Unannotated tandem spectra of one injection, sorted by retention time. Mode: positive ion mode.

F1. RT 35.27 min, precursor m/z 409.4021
95.0849:542 97.1006:513 99.0797:80 107.0854:76 109.1007:999 111.1163:622 113.0956:74 121.1009:146 123.1164:915 124.1192:53 125.0952:68 125.1318:300 127.1110:137 135.1161:113 137.1320:549 139.1116:72 141.1272:122 149.1321:145 151.1475:481 163.1478:132 165.1631:298 177.1630:131 179.1791:103 181.1559:60 191.1787:136 193.1950:90 205.1944:122 211.2043:49 233.2274:65 239.2352:56 279.1747:49 297.1846:132 349.3470:50 350.3492:57 353.2466:302 391.3921:119

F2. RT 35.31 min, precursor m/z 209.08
121.1279:47 123.1310:12 126.1357:11 135.0901:27 139.1490:71 149.0627:991 151.1617:22 165.1568:16 167.0142:553 167.8071:22 173.2243:14 181.1554:33 191.0666:999

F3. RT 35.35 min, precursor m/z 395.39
95.0896:43 109.0878:108 111.1373:55 123.1278:99 125.1668:75 127.1574:29 137.1256:78 139.1573:36 149.1695:38 151.1469:112 153.0907:26 163.1725:21 177.2149:35 191.2157:116 193.2156:48 207.2090:21 209.1698:22 233.2186:74 235.2495:31 249.2930:40 253.2931:23 267.2802:63 279.3501:28 283.2489:26 293.3213:51 303.2857:23 309.3375:29 311.3543:21 321.3579:23 335.3954:75 339.3791:27 349.4307:37 359.4356:245 367.4172:20 377.3979:999 378.4337:75

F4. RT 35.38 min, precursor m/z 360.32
106.0562:5 111.1450:6 197.2378:7 249.0665:52 305.1291:311 360.3228:999

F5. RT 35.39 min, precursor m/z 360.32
249.0593:20 305.1086:999 342.2092:12

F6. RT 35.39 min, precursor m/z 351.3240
95.0849:637 97.1006:367 109.1007:903 111.1163:344 113.0591:275 121.1007:124 123.0802:146 123.1164:811 135.1165:133 137.0958:219 137.1321:999 141.0906:190 151.1112:145 151.1476:443 155.1061:166 163.1481:123 165.1268:273 165.1633:340 179.1426:242 179.1790:320 183.1374:608 189.1633:148 193.1581:190 193.1943:125 197.1528:171 207.1736:248 207.2102:118 221.1897:172 221.2260:118 225.1840:116 231.2104:122 235.2052:124 249.2206:228 315.3031:199 333.3141:579 351.3210:729

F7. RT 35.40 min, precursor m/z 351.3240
95.1171:38 109.1123:50 111.0856:40 123.0929:75 127.1574:16 139.1548:19 141.0789:25 151.1004:73 155.1606:31 165.1321:85 169.1910:32 179.1516:52 181.2349:33 183.1629:78 189.1931:27 193.2464:52 197.1543:69 205.1990:24 207.2023:131 211.1951:62 221.2818:75 225.1799:87 231.2899:29 235.2224:57 239.2080:125 249.2775:75 253.1969:106 263.2830:35 267.2327:162 277.2354:24 281.2541:96 293.2456:19 295.3486:67 305.3451:107 315.3827:138 333.3459:999

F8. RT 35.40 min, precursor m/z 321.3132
93.0695:8 95.0850:77 97.0643:15 97.1007:104 107.0852:12 109.1008:76 111.0800:24 111.1164:65 113.0955:9 121.1007:38 123.1165:54 125.0957:12 125.1321:28 135.1165:49 137.1321:33 139.1117:10 149.1321:45 151.1476:17 153.1270:10 163.1477:26 165.1632:10 167.1424:6 177.1633:17 191.1788:13 193.1946:7 205.1940:10 207.2103:10 219.2106:8 221.2258:7 233.2259:11 247.2419:9 251.2368:9 265.0613:15 265.2516:8 303.3039:189 321.3140:999

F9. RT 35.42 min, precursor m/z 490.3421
98.9865:32 123.0799:35 123.1171:38 177.9193:38 182.1451:34 223.2174:30 225.9332:36 265.0627:46 266.0662:54 294.1845:38 321.1239:330 322.1270:473 348.3312:34 377.1864:371 378.1893:999 378.2957:160 402.2810:42 434.2495:86 475.0281:32

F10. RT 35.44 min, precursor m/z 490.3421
151.1240:40 217.2101:11 220.2786:12 278.2390:11 329.2944:59 346.4224:16 360.3251:18 364.3179:12 373.4214:13 378.2602:136 402.2828:13 406.3541:13 416.0995:16 427.2757:16 430.2527:22 432.7120:63 433.3475:133 434.2733:999 444.5175:10 445.3275:25 446.4098:13 448.4861:13 455.1942:115 471.5660:25 473.3417:557 475.7382:13 481.2259:14

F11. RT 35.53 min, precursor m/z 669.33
259.1253:28 277.2606:77 295.2365:490 310.2367:23 339.9648:138 349.3221:23 351.2954:24 353.2014:29 357.3686:27 395.3770:28 425.1040:49 453.2732:23 475.4678:24 480.5265:21 483.5096:29 493.4872:26 515.3514:25 521.6281:31 539.4718:30 545.6198:27 549.4422:38 552.5265:22 591.5289:25 594.9617:32 609.4251:36 610.5132:349 611.4322:69 613.4139:68 623.4608:33 624.5399:67 634.5322:91 635.6180:29 639.7823:54 650.8008:84 651.6990:423 652.3908:999

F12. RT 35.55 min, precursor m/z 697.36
184.1357:71 305.3728:95 323.3486:874 339.0091:55 339.9994:201 361.3665:90 396.2591:102 495.5582:78 507.2612:62 512.3757:121 535.4855:69 567.1640:159 573.4930:80 577.6996:68 599.6512:474 603.8640:56 609.5295:73 610.5051:134 612.5781:92 614.5967:57 616.5047:70 621.5927:59 623.4589:53 637.6957:243 638.7050:100 639.5746:257 651.5041:111 652.5495:85 661.6154:129 665.5565:184 666.8699:82 678.2035:115 679.7424:926 680.4136:999 686.1432:53 689.5599:83

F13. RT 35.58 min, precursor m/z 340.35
98.1239:11 111.1004:16 112.1371:11 136.1516:12 150.1850:13 157.1857:14 164.1830:18 171.1545:15 185.2029:17 213.2688:22 214.2219:20 228.2477:18 284.3482:33 298.3233:12 303.3593:27 305.3652:464 323.3877:999

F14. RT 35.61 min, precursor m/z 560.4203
203.2316:46 211.0605:44 220.1246:47 227.1926:103 243.0995:56 364.0506:56 387.1167:47 415.3350:56 417.2116:71 420.3846:62 430.1328:67 441.3231:80 442.3472:80 458.2927:44 473.3643:999 476.3330:112 497.3695:123 499.3505:91 500.4304:55 501.4649:43 502.3861:121 503.2994:205 504.4109:451 512.9587:45 514.3459:145 515.3876:386 516.3336:69 523.4675:46 525.3041:192 528.5453:57 532.8448:59 541.8761:359 542.5251:717 543.4289:718 545.7968:43 551.5388:86

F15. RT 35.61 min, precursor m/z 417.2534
249.0663:23 305.1290:252 361.1914:999 417.2537:119

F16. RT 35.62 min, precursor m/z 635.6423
153.0401:55 155.1457:48 226.8925:51 235.8331:43 236.8942:48 239.1234:59 294.9947:47 298.3114:48 359.2195:50 375.9938:54 430.3797:54 467.1953:121 473.3747:51 523.2596:999 529.7466:51 579.3209:528

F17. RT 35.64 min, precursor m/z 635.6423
255.2630:18 298.3078:83 303.2279:10 309.2670:11 321.3808:38 338.3389:999 523.3376:44 524.3486:19 575.5651:31 577.5457:24 579.3710:287 580.3558:86 599.5607:12 617.6482:82 618.4965:84

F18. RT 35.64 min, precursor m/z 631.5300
364.2797:7 431.3357:17 432.3377:48 433.3415:41 462.3395:6 475.3980:13 476.4022:44 477.4049:26 488.3956:6 489.4006:9 502.4148:5 517.3976:13 518.3992:103 519.4023:139 544.4647:15 545.4652:31 558.4817:6 559.4896:6 616.5068:9 631.5283:999

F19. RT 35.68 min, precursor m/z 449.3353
109.1169:34 111.0958:19 123.1103:115 125.1136:19 137.1774:25 151.0897:39 165.1683:43 177.1535:23 179.2043:28 181.2223:19 275.2847:21 279.2434:20 289.2251:48 290.2342:23 291.2376:22 307.2831:42 309.3314:19 321.2793:24 323.3569:38 335.2536:24 337.0681:36 351.3432:32 361.2082:18 365.3411:24 373.2416:20 375.2954:38 389.3644:76 391.2612:76 393.2400:41 403.3225:24 404.2226:19 405.4077:36 413.3615:92 419.4959:116 431.3414:999 432.3677:74

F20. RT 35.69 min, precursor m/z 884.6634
133.0856:10 171.1375:23 184.0727:11 199.1687:103 227.1998:999 255.2310:102 283.2624:27 797.5065:11

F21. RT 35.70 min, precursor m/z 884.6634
199.1296:74 227.1739:999 228.2256:14 255.2034:246 271.0649:27 283.1350:160 315.3760:13 331.2231:17 359.2589:38 403.1835:26 603.5578:27 624.5480:28 625.5455:49 641.5236:20 699.6923:25 797.6531:68 798.6164:25 850.6776:10 866.7779:62 867.7184:86 875.9257:30

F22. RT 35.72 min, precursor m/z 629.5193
363.2729:18 364.2812:8 388.2797:8 390.2946:5 431.3352:220 444.3435:7 461.3335:30 475.3979:67 487.3974:29 500.4045:12 517.3956:423 543.4598:85 555.4627:6 556.4681:8 557.4747:10 614.4976:20 629.5208:999

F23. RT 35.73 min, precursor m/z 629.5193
364.2882:33 431.3730:193 461.3372:47 475.4225:26 487.5081:68 500.4428:13 517.4026:999 518.4503:14 543.4573:154 573.4842:12 599.5095:21 614.5036:10

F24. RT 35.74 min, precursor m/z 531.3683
191.0966:17 203.1752:20 235.2513:28 251.2022:32 264.2267:38 269.3365:17 319.6662:25 325.2880:121 345.8057:19 363.7971:29 380.4462:18 401.3743:55 403.3180:30 413.4631:22 417.3623:17 419.1776:19 431.5176:48 433.3943:18 455.7180:17 457.4412:154 458.3829:34 459.4034:49 471.4468:76 473.5106:170 474.4313:65 475.3603:825 476.1185:37 484.9619:25 485.7069:46 486.4327:152 489.4674:66 493.4696:18 495.5695:50 498.4208:16 513.4079:999 514.2856:44

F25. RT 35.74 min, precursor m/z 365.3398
95.0849:499 97.1006:326 109.1007:805 111.0799:121 111.1162:233 113.0592:999 121.1006:168 123.0800:292 123.1164:806 127.0749:312 135.1162:110 137.0956:345 137.1321:705 141.0906:282 149.1318:127 151.1113:272 151.1476:609 155.1062:435 165.1267:234 165.1632:367 169.1218:215 179.1425:250 179.1789:191 183.1375:179 193.1582:181 193.1943:130 197.1533:181 207.1730:157 207.2105:132 211.1691:109 221.1891:165 225.1837:116 239.1995:143 319.3358:221 347.3297:346 365.3422:559

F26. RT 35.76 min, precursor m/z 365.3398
85.1099:26 109.1184:55 111.0987:56 113.1083:23 123.0653:62 125.1677:25 137.1335:85 141.0357:36 151.1539:87 155.1827:47 165.1660:70 169.1415:117 179.1407:114 183.2336:101 197.2446:146 207.2306:84 211.1860:145 221.1690:48 225.1909:202 235.2357:51 239.2166:214 249.3111:80 253.2065:183 263.2827:55 267.1951:165 277.2775:25 281.2481:275 291.2991:111 295.2739:164 305.2560:20 307.3532:26 309.2943:139 319.3368:269 329.3099:105 347.3413:999 365.3415:156

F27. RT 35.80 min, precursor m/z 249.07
83.0740:29 107.1455:24 127.9874:32 139.1103:57 148.9649:223 151.1888:149 153.1911:24 155.0803:31 161.1884:198 163.1629:19 165.1897:131 176.1884:73 187.1901:38 189.1979:134 193.2101:134 203.2093:136 205.2178:25 207.2048:58 213.2485:48 231.1816:999 232.0933:112

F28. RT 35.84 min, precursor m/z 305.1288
135.1694:18 149.1710:10 163.1435:13 165.1807:11 178.1876:12 179.1683:11 249.0988:999 250.1345:29 287.2740:42

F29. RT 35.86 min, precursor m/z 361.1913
249.0670:313 250.0701:171 305.1294:982 306.1329:839 361.1920:999

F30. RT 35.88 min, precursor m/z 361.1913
249.2441:21 250.0666:25 304.0511:10 305.1628:322 306.1333:999 307.2377:24 344.1636:74 345.1396:41

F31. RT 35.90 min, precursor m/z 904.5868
283.3062:130 286.9385:244 411.1646:90 478.1344:113 642.6804:130 643.4866:105 644.6015:200 645.6159:217 662.4025:123 673.4962:115 676.8148:151 694.2614:111 719.7706:256 738.7878:109 754.7928:91 760.6335:90 775.2291:194 777.3998:177 790.6118:207 812.0593:156 817.4968:999 818.5408:509 844.6017:118 846.5706:198 857.6378:137 858.4733:250 862.8917:100 866.5773:144 869.7004:145 873.8248:240 874.8807:226 876.6397:91 886.2317:451 887.0225:530 887.8005:452 896.1000:406

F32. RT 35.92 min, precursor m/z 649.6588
184.1207:32 185.0385:13 275.3295:10 293.2465:18 312.3074:999 321.2560:20 338.3756:282 340.0530:75 417.3007:19 477.4152:13 481.3219:12 525.3555:13 561.5557:15 566.3104:22 575.5045:14 589.5891:61 591.4286:23 592.4359:22 593.3849:31 594.5228:19 603.7535:30 617.6237:11 631.6096:99 632.5538:86 641.0913:25

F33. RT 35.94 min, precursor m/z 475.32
362.2297:46 363.2600:114 417.4158:30 418.3853:315 419.2917:999 457.4588:38 458.3109:11

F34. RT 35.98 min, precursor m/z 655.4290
227.1012:52 253.1972:53 259.3061:50 265.1380:49 297.2900:65 311.3825:70 343.3063:50 356.3460:42 367.3617:89 368.4351:41 371.3909:151 389.3705:43 408.4654:39 431.4137:45 465.4088:76 475.4779:70 483.0890:39 493.2746:40 520.4778:57 529.0756:42 543.3604:999 553.3895:45 567.4339:77 579.6555:41 592.5258:39 595.6434:46 597.5620:141 599.4432:315 609.4603:87 610.5691:118 611.6805:79 619.6821:49 620.5870:46 637.5701:290 638.4088:167 646.9882:65

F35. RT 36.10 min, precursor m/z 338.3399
81.1104:15 97.1269:28 109.1067:21 111.1454:25 114.1266:16 125.1516:19 128.1277:21 135.1357:18 139.1573:14 149.1609:28 151.1692:13 153.1333:10 156.1902:22 163.1529:21 170.1817:25 177.2307:17 181.2267:11 198.2275:33 205.1871:19 212.2520:38 219.2481:15 221.2452:11 223.2771:12 226.2423:45 237.2686:11 240.2595:50 247.2728:13 254.2867:46 268.3124:50 282.3031:31 296.3338:13 303.3740:494 321.3633:999

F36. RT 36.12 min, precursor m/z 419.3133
71.0870:102 113.1085:95 127.1319:816 141.1640:108 149.1194:68 167.0783:23 247.1886:12 261.1323:148 273.8387:23 275.1163:999 275.7433:26 279.1862:73 289.1128:125 293.1539:257 307.1140:44 361.3652:12 362.2600:41 363.2796:168 401.3871:78 402.2240:18

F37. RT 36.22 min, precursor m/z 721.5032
184.2020:332 269.2999:89 283.2971:91 312.3208:87 352.3218:93 364.2274:164 385.4190:132 408.4869:106 409.4364:121 435.9070:96 463.3815:98 505.2382:80 507.2095:88 535.4483:70 536.4052:104 561.5225:72 575.3041:73 591.4454:127 601.9027:108 603.3476:76 606.8088:321 608.4224:103 617.3120:92 633.5872:128 635.5212:92 647.5661:75 658.7341:78 661.4480:258 663.4689:746 665.4539:176 677.6323:110 678.5492:131 685.7344:181 689.6696:142 703.6238:999 704.6373:120

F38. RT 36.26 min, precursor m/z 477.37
123.1107:42 137.1794:31 151.1811:91 167.1922:21 179.1840:15 191.2064:25 193.2475:59 205.2152:16 209.2552:23 253.3025:19 265.3009:19 291.2929:26 293.3614:17 305.2616:14 307.2087:16 337.3698:14 349.4044:22 353.4132:22 361.3445:18 364.3958:22 389.4296:21 403.3417:26 415.4481:18 417.3650:24 420.7090:66 421.4159:142 431.4309:55 433.4991:27 441.5296:109 442.3896:17 445.5055:31 448.9437:17 458.3559:32 459.4617:999 460.3719:113 468.8582:17

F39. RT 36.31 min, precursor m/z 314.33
254.2922:999 258.0201:35 296.2876:87 297.1823:51

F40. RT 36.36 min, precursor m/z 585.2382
211.1749:213 339.9833:144 419.3282:16 441.2936:34 442.3936:32 475.3140:37 529.3837:48 566.3832:29 567.6266:307 568.2927:999

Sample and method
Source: Homo sapiens
MS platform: LTQ Orbitrap Velos
Study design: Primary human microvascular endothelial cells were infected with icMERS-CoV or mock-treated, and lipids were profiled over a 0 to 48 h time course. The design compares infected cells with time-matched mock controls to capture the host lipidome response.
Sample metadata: method: lipidomics, positive mode, HSS T3 column, LTQ Orbitrap Velos; time: 24 h; material: primary human microvascular endothelial cells; treatment: icMERS-CoV infection; extract: MPLEx chloroform phase (lipids)
Project: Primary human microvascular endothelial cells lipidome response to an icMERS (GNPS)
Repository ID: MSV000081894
